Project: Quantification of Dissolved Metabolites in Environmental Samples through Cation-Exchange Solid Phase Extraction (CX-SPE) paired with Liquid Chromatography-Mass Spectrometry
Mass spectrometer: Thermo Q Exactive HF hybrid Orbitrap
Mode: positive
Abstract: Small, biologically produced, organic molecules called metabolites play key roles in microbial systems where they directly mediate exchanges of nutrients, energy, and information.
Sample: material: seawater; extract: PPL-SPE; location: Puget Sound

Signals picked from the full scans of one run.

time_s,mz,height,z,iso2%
1270,378.901,1.7e4,-,-
1271,96.958,2.9e4,-,-
1271,219.983,1.6e4,-,-
1271,95.044,1.5e4,-,-
1272,100.025,9.6e4,-,-
1272,270.885,6.6e4,-,-
1272,80.948,4.3e4,-,-
1273,78.956,3.4e4,-,-
1273,137.050,2.4e4,-,-
1273,218.936,2.3e4,-,-
1273,184.920,2.2e4,-,-
1273,298.909,1.7e4,-,-
1274,121.966,2.0e4,-,-
1274,223.977,1.8e4,-,-
1275,102.034,1.6e4,-,-
1276,296.045,1.5e4,-,-
1277,402.883,2.8e4,-,-
1278,120.972,9.7e4,-,-
1279,272.143,9.4e4,1,-
1279,91.051,6.1e4,-,-
1279,340.882,4.3e4,-,-
1279,166.046,3.8e4,-,-
1279,186.912,2.6e4,-,-
1279,452.880,2.5e4,-,-
1279,116.002,2.4e4,-,-
1279,300.885,2.4e4,-,-
1279,163.033,2.0e4,-,-
1279,136.062,1.6e4,-,-
1280,112.062,6.7e4,-,-
1280,145.076,5.4e4,-,-
1280,202.922,5.1e4,-,-
1280,294.952,4.5e4,-,-
1280,226.904,2.4e4,-,-
1280,130.958,2.0e4,-,-
1280,464.843,2.0e4,-,-
1280,288.883,1.9e4,-,-
1280,144.081,1.7e4,-,-
1281,122.006,1.1e5,-,-
1281,376.849,2.1e4,-,-
1281,218.949,2.0e4,-,-
